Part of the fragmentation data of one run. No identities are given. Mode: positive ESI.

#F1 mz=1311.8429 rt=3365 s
648.9758 27
663.5566 28
735.8868 40
741.6982 40
761.6305 33
807.6285 28
851.7449 24
946.2596 24
1109.2332 24
1124.7781 26
1149.8394 44
1248.9769 38
1251.0088 36
1294.1342 100

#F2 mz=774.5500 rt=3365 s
120.9657 4
164.0076 11
184.0724 100
463.2201 3
633.5192 10
731.4955 22

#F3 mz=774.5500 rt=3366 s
184.0930 36
414.3376 6
633.6696 17
651.6533 8
731.6317 100

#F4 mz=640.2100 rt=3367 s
307.3395 88
312.3453 22
327.2857 68
357.3067 27
383.3918 53
384.3387 21
484.7295 19
559.7072 27
562.6257 20
577.6136 27
593.4926 25
622.1414 100
622.7447 74
623.5249 18

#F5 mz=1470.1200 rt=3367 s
734.6329 45
735.6538 100
736.6381 49
749.0182 10
749.7717 9
750.6118 10
751.5780 3
917.8008 5
918.6624 6
1411.3109 9

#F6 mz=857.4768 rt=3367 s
116.9676 43
184.0721 18
195.0350 100
305.9792 9
306.9796 4
674.5114 6

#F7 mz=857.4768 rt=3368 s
195.0233 100
306.0912 7
672.6302 8
797.6373 13
798.6268 23
838.8280 6
839.7428 13

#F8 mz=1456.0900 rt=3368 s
706.6323 23
719.7227 62
720.6627 71
721.7839 78
722.6830 24
733.6646 17
734.6569 35
735.7480 78
736.6725 100
737.5875 52
750.6962 21
919.8733 16
1395.9741 16
1438.3090 17

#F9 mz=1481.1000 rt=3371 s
718.6785 29
719.6718 100
720.7205 83
721.6553 27
732.6923 43
733.6146 26
735.6434 22
748.7783 25
749.8591 38
760.6827 35
761.7810 79
762.7072 100
763.6776 50
932.2130 21

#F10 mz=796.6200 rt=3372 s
184.0154 56
613.5920 3
654.7070 11
655.6248 100
737.5935 15
796.6171 11

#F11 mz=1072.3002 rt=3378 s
281.1157 22
282.1829 9
341.1079 15
355.2175 33
356.1449 21
371.2637 12
429.1902 25
430.1568 17
445.2539 12
503.3694 12
504.1955 11
578.2587 10
1037.1158 14
1038.2650 100

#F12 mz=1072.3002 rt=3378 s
267.0265 8
281.0085 18
341.0126 14
355.0444 48
371.0953 13
429.0465 37
445.1743 13
503.1422 20
577.1933 9
799.2037 3
1035.7888 4
1037.1865 100

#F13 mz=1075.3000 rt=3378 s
283.0535 6
284.2494 6
355.1589 19
356.2172 14
357.2745 10
430.2122 14
431.2793 12
432.2167 9
447.1209 6
504.2719 8
505.2926 6
580.2347 8
1038.9709 15
1040.3484 100

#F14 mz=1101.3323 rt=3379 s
281.0181 68
283.1076 56
355.0681 100
356.1096 81
357.1006 71
371.1604 60
429.1309 69
430.1039 61
431.1579 68
503.1678 81
504.2226 38
505.1900 49
1038.7921 60
1039.4341 92

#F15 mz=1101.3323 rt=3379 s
264.9336 12
267.0240 15
281.1330 35
341.0307 18
355.0866 100
356.1281 49
371.0769 26
372.0850 17
429.1512 36
430.1851 49
445.1901 16
503.1903 34
504.2264 32
1038.3893 44

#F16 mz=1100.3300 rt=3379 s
250.9524 6
267.0301 25
281.0397 39
325.0711 11
341.0715 27
355.0967 100
371.1443 29
429.1722 76
445.1889 20
503.1317 53
519.2760 10
577.2189 12
1036.8440 10
1037.4685 27

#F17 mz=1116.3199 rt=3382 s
264.1510 56
281.0969 13
348.1141 11
510.4885 11
578.0012 15
612.7316 100
614.7928 18
630.7999 65
689.9053 12
792.7552 48
890.0648 12
954.9380 12
1098.2693 47
1099.2277 19

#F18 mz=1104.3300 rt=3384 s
281.1539 32
340.9678 48
343.1393 39
355.0558 40
357.1422 100
359.1782 29
429.1864 25
430.1983 26
431.1926 27
449.3002 31
505.1502 64
507.3143 41
580.3552 27
1041.4086 72

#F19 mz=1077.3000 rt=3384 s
341.0228 6
342.9906 6
355.1482 11
356.0757 11
357.0684 16
358.0786 11
429.0919 8
430.1664 6
431.1482 9
432.1730 6
504.1420 7
506.2214 11
1040.7035 9
1042.1727 100

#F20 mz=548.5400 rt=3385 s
264.2182 100
265.0506 3
282.2596 9
284.2556 4
518.5734 17
530.5597 94

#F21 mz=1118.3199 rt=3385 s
413.3584 52
601.6844 63
612.8491 100
616.4438 65
631.7699 95
698.9445 52
772.8542 40
775.6902 36
793.9049 97
832.3475 100
939.3258 75
945.9728 51
1041.0121 70
1055.2101 65

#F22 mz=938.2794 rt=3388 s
284.0662 22
355.0588 26
429.1169 100
519.4401 19
552.4469 15
577.0288 13
653.4565 17
878.7511 21
879.6122 24
889.3402 17
901.9797 14
903.3170 46
919.8962 35
920.8785 16

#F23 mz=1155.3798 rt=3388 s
549.7975 26
590.6404 25
627.6750 57
756.7312 32
808.7776 29
825.8488 66
836.1652 31
837.5319 32
994.7120 41
1000.1547 100
1094.1632 60
1138.2023 97
1139.0964 28
1146.9443 46

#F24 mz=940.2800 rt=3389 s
355.1224 49
357.1283 41
429.1719 88
430.1616 73
431.0430 52
447.2325 20
503.1917 21
505.2632 20
852.1244 39
853.7118 24
891.3239 84
905.4257 100
922.1992 43
923.1097 39

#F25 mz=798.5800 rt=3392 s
183.9874 32
184.9962 7
655.6279 8
656.6617 21
657.6379 100
738.5551 7
739.5271 5
755.5623 20

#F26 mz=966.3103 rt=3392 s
266.8502 11
281.1597 13
341.1596 17
355.1229 56
369.2422 5
371.1771 13
429.1594 100
445.1181 18
503.1877 13
519.2745 7
651.2977 6
889.2617 31
903.3427 17
948.0704 9

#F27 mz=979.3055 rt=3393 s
267.0418 37
349.6660 24
356.3384 23
587.8427 24
589.5834 23
756.7169 35
776.6736 33
797.6671 27
845.0300 32
849.7894 30
916.8972 32
919.8143 100
961.0167 56
961.6693 38

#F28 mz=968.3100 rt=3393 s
269.0165 12
325.0340 15
342.2356 12
355.1098 40
356.0985 32
371.1142 18
429.1924 100
430.1980 52
431.0784 38
447.1994 19
891.3167 39
905.3964 39
949.9700 31
950.9734 13

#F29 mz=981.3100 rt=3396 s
234.0347 41
346.1951 49
352.0718 44
356.0831 50
370.1545 85
429.2054 40
449.4650 54
552.2007 79
556.5933 74
639.1906 100
858.8973 54
927.3104 57
963.0293 81
963.9008 68

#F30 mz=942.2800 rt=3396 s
333.3761 22
355.2805 47
357.9872 27
373.1298 25
428.7351 24
431.0963 51
432.3322 71
447.2891 56
449.2026 24
669.5419 28
854.6375 24
877.1953 25
907.4548 100
909.0177 36

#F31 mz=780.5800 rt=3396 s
387.3217 6
388.3449 9
389.3103 6
390.3312 7
391.2999 8
392.3312 17
393.3173 19
394.3319 10
639.6211 100
640.4733 3
721.5762 5
762.6624 9

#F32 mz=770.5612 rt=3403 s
93.0696 3
95.0852 6
121.1007 3
146.9812 5
184.0724 100
341.3035 22
629.5468 41

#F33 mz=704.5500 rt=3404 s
184.0724 100
185.0760 10
313.2727 4
314.2757 7
315.2785 4
339.2881 25
340.2917 44
341.2943 28
364.2589 4
365.2630 7
366.2663 4
563.5375 26

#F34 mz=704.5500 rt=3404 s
184.0652 7
339.3502 5
340.3393 8
341.3257 6
364.3017 17
365.3271 27
366.2891 15
391.3006 5
392.3606 3
563.6284 100
686.6439 12

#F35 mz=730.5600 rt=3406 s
184.0385 3
338.2979 4
339.2910 6
340.2905 5
364.2732 6
365.2938 10
366.3026 8
390.2996 11
391.3058 19
392.3099 21
393.3190 18
394.3082 11
589.5999 100
712.6304 15

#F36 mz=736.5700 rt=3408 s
124.9993 3
184.0724 100
185.0760 25
186.0768 10

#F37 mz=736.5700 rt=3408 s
184.0577 100
185.0231 28
186.0517 12

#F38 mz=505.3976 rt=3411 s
281.1643 19
283.0368 8
417.2532 10
421.2943 8
445.4166 26
446.3846 7
447.4406 11
449.3601 10
460.2188 41
463.2523 15
470.4533 8
486.4183 11
487.4483 100
488.3875 24

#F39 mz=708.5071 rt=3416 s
184.0724 22
185.0760 5
439.2001 4
495.2637 63
551.3259 100
607.3885 67
663.4503 17

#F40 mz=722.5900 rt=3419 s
184.0723 100
185.0759 26
186.0767 12
598.5499 8

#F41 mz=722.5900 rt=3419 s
184.0108 100
184.9975 32
186.0066 16
598.6376 40

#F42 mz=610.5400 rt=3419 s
149.0442 9
221.0832 18
239.0940 9
264.2674 4
281.0498 10
283.2620 19
285.0083 15
299.0604 14
311.2923 3
355.0682 100
400.9838 8
415.0348 8
418.9929 5

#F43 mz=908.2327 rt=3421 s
149.0440 12
184.0725 5
223.0622 17
225.0416 11
266.9976 7
281.0498 26
285.0081 39
299.0602 29
305.9790 16
341.0162 26
355.0680 100
359.0269 41
371.0987 4
429.0871 12

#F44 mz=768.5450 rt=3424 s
627.6242 100
628.3335 5
708.6700 3
709.6265 26
725.6080 33

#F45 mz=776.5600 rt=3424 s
120.9656 5
124.9992 3
164.0074 5
184.0724 100
185.0760 15
186.0767 6
294.3142 6
385.2720 11
392.2911 4

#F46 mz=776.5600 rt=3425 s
184.0819 17
185.0315 3
385.3282 36
392.3617 100
635.6586 5
652.6329 4
732.6100 10
733.5883 14
758.6377 16

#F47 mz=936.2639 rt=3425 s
267.0687 18
341.0429 28
355.2614 28
371.1043 30
445.1613 37
683.4880 16
735.9005 14
753.7246 15
874.8843 21
876.0342 32
876.8953 39
877.7863 86
917.8744 100
918.8811 50

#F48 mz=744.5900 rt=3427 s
184.0000 100
504.3842 9
603.5897 60
684.5696 16
685.5900 8

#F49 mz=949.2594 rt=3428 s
535.5898 17
585.5587 27
588.7864 18
663.4756 22
684.8654 19
693.7185 38
819.6780 20
885.9382 36
889.6666 23
890.7139 17
913.8821 26
930.9592 47
931.8435 100
932.8805 17

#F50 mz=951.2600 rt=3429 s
343.2766 36
350.2064 27
769.7343 24
789.5762 26
810.1559 42
810.8212 29
887.8124 27
889.1779 42
891.6633 42
904.8383 59
907.6490 36
932.7582 100
933.7386 40
935.0699 53

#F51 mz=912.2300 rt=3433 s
281.1141 41
283.0760 69
342.9707 72
356.1231 43
357.0779 62
371.0565 51
372.1304 52
373.0934 78
374.1677 43
431.1559 59
445.1799 46
447.1461 100
448.1834 51
893.8734 44

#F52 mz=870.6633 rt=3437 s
183.9590 32
305.9850 9
490.3917 9
627.7194 8
685.6527 100
687.7505 15
728.5935 8
729.5951 13
810.8159 15
811.6202 75
812.5620 27
827.7362 12
852.6162 83
853.5961 7

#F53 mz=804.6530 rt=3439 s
184.0183 10
390.2740 22
392.2803 100
413.3108 48
416.3068 17
418.3264 24
605.5825 11
619.5629 10
663.6279 19
745.5812 18
746.6063 41
761.5714 9
786.6697 34
804.6588 10

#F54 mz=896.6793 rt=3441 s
124.9967 5
184.0723 100
185.1563 5
207.9976 10
305.9839 11
314.1503 30
416.2492 5
416.8283 5
431.0314 5
436.1227 5
479.3672 8
797.8228 6

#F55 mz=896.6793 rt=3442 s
314.1506 13
612.3179 14
641.6708 9
702.6422 34
711.7596 100
755.8082 11
756.6469 23
798.7484 10
815.8267 10
836.6764 40
837.6663 43
838.7627 62
878.8218 77
879.7877 12

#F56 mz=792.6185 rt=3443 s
95.0853 3
120.9657 7
146.9810 6
164.0075 13
184.0723 100
185.0761 8
186.0768 4
341.3037 4
389.3031 4
629.5466 7
651.5295 38
733.5100 5

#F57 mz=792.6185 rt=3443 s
183.9934 5
404.2889 6
406.3384 4
607.6530 11
651.6091 100
652.4037 3
733.5848 10
749.5902 12
774.6606 4

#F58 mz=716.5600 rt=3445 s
339.3171 28
353.3287 12
364.2966 36
378.2892 100
379.0585 5
392.3138 4
575.6764 11
698.6324 23

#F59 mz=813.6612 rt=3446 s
124.9992 4
184.0723 100
185.0759 24
186.0766 11

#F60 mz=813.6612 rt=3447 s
184.0140 100
184.9996 22
185.9861 11
629.5992 19
673.6521 3
771.5698 3
795.7216 5
796.8466 12

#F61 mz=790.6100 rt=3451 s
184.0204 100
185.0296 19
186.0302 5
385.3793 5
406.3554 19
605.6357 75
649.6364 21
734.7347 4
747.6115 17
772.8033 7

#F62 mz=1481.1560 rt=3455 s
718.6544 5
719.7306 9
720.6630 100
721.6395 5
734.6525 15
746.6416 4
747.6919 6
748.6636 5
762.6590 69
763.6290 10
764.6613 4
776.6572 14
945.7198 9
1423.2516 6

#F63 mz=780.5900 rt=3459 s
266.3115 5
364.2882 100
364.9949 6
388.3546 5
389.4233 9
390.3306 68
391.3300 28
392.3271 22
393.3382 12
394.3391 6
417.3988 64
639.6324 74
721.5908 5
762.6627 32

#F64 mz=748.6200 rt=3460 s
184.0256 100
185.0078 17
186.0049 5
607.6278 8
624.6534 17

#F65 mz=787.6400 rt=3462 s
184.0399 100
185.0158 23
186.0973 4
727.6273 6
728.6661 15
769.7703 18

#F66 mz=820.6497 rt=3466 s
184.0609 16
635.8136 3
678.5726 5
679.6572 27
760.6644 11
761.7205 11
762.7120 100
763.4158 3
776.6394 5
777.6249 9
802.7271 3

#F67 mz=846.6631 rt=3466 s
184.0067 22
562.3223 7
564.2620 4
661.6906 40
705.6521 100
783.7970 5
786.6449 11
787.6672 36
788.6552 15
801.7422 6
803.6954 11
810.7383 6
828.7023 22
829.9454 4

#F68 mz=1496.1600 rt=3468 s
733.8011 4
734.6575 87
748.6508 14
762.6680 100
763.6804 4
776.6713 16
917.6843 7
945.8209 6
1437.2518 5

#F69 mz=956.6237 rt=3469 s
264.1705 36
265.2903 29
612.6056 18
613.6970 44
614.7028 100
616.7339 27
630.8491 23
631.7688 41
632.7642 82
794.7961 18
810.7408 27
896.6896 19
900.6232 25
938.9728 18

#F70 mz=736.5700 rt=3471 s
184.0132 100
184.9688 30
185.9431 11
294.2737 3

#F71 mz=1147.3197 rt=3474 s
281.0820 8
342.0946 8
355.0793 20
356.1404 10
357.1527 10
429.1646 24
430.1311 11
431.0919 16
445.1519 8
446.1321 7
503.2432 8
505.2664 9
1112.5277 26
1113.3467 100

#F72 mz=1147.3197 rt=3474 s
281.0701 7
282.0461 5
341.0714 7
355.1025 26
356.1228 10
371.1703 8
429.1105 26
430.1750 12
445.2458 5
503.1913 11
504.1829 6
578.2097 4
1111.2332 24
1112.3099 100

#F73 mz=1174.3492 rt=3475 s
280.9359 30
282.0147 17
340.9994 31
342.0357 18
355.0420 76
356.0711 50
371.0345 27
429.0724 100
430.0622 63
445.2479 21
503.1263 22
504.1650 27
1111.6505 23
1112.4304 29

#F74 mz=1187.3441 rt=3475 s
747.7157 49
763.8154 62
777.2244 67
795.2013 42
806.0715 100
806.6827 45
885.4592 42
899.1008 60
1045.2379 88
1046.7777 58
1059.7273 38
1128.9288 37
1169.6772 53
1170.9336 36

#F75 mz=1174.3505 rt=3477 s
266.9252 11
281.0855 29
325.0569 17
340.9583 37
355.0653 83
371.1474 15
429.0662 100
445.1619 22
503.1716 27
519.1381 5
577.1266 6
793.1653 5
1110.3394 5
1111.2802 27

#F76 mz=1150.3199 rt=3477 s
341.1508 4
355.1804 15
356.1456 8
357.1766 7
358.1337 8
359.1220 4
429.1784 11
430.1641 13
431.1649 11
432.2977 5
505.2989 6
1098.5566 4
1114.0367 11
1115.3499 100

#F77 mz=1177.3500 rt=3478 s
281.0320 31
342.1027 39
355.1135 53
356.1136 42
357.2005 33
358.0835 38
371.1788 40
429.1192 100
430.1082 56
431.1455 78
445.1553 29
505.2205 27
1113.5206 30
1114.3669 67

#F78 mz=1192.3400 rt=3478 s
505.5715 37
549.5189 28
618.3490 34
710.8802 30
742.8375 31
784.7692 45
810.7454 34
811.8462 52
812.6582 61
825.6813 89
878.8934 100
1050.2789 37
1133.0632 31
1173.9326 42

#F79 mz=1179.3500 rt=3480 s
280.9665 44
355.1165 78
356.1697 93
357.0778 100
359.1323 46
429.1824 73
430.2587 72
431.1726 68
433.1753 53
504.8293 51
507.1291 59
1115.6915 46
1116.4025 95
1161.9651 46

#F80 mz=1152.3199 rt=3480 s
162.0809 87
165.8717 84
177.0229 78
181.2256 67
191.8028 79
214.9095 92
368.1345 88
414.9379 99
640.8181 84
652.1543 99
759.7698 100
794.9668 87
834.3791 78
1011.1807 97

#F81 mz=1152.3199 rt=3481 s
283.1589 7
355.1949 13
356.1637 9
357.0986 13
430.1737 9
431.2504 22
432.2167 17
433.2451 12
506.1799 8
507.2518 9
1101.3885 8
1116.7042 49
1117.3921 100
1134.1259 7

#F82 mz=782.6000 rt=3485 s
146.9813 12
184.0725 100
252.2675 6
264.2677 43
389.3042 18
390.3075 36
391.3106 23
393.2945 7
577.5162 5
599.4970 11
599.5535 10
602.5851 16
641.5859 5
723.5632 10

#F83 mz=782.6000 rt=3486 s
184.0281 15
389.3694 7
390.3594 13
392.3496 21
393.3468 27
394.3612 10
599.6145 12
602.6708 66
620.6936 31
641.6760 13
722.6863 79
723.6162 100
763.6963 12
764.6871 12

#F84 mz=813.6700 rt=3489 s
184.0239 100
184.9972 20
185.9915 4
628.6315 5
629.6786 4
753.6119 27
754.6260 11
794.7797 8
795.7358 15

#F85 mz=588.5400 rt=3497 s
262.2688 29
313.2859 31
314.2541 58
315.2663 30
552.5289 5
553.6027 100
558.6959 11
570.6960 50
571.5898 51

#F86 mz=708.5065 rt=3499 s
184.0723 24
185.0760 6
439.2016 4
495.2635 71
551.3257 100
607.3882 56
663.4509 11

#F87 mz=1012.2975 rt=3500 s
281.0997 11
282.0941 17
341.1218 16
355.1590 33
356.1417 11
429.1710 28
430.1746 38
503.2146 31
504.2080 62
964.2601 100
970.0359 9
978.3063 21
994.8632 17
995.9666 20

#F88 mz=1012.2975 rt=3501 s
281.0126 48
341.1053 28
355.1636 80
371.1768 23
429.0888 100
445.1741 18
503.1548 87
725.0480 12
956.7085 16
962.8105 35
963.4182 80
976.6704 14
977.4679 44
994.0997 17

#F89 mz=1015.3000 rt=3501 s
281.2581 37
355.1453 23
429.1909 59
430.1210 58
432.2174 25
468.6678 25
504.2228 55
505.3355 28
623.5608 30
725.3719 20
884.1182 21
966.5433 100
970.0280 29
980.3732 35

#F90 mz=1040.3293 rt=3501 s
249.0282 9
267.1118 15
281.0257 63
341.1315 23
355.0312 70
371.2154 19
429.0907 94
445.1429 22
503.1424 100
519.1648 9
822.3031 9
963.0985 24
977.3126 39
1023.1338 14

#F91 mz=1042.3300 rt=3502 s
281.1647 49
282.1838 30
341.0525 29
355.0772 46
356.0923 34
428.9880 100
430.2064 45
431.1384 77
447.3152 31
503.2323 73
504.2095 48
505.1950 93
965.2639 40
1023.8064 35

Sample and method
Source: Mus musculus
Acquired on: LTQ Orbitrap Velos
Preparation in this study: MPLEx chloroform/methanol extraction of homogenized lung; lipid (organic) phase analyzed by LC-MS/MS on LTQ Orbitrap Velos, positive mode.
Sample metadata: time: 4 days; material: lung; method: lipidomics LC-MS/MS positive mode, LTQ Orbitrap Velos
Dataset: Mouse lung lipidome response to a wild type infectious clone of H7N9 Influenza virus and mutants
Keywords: omics, lipidomics, H7N9
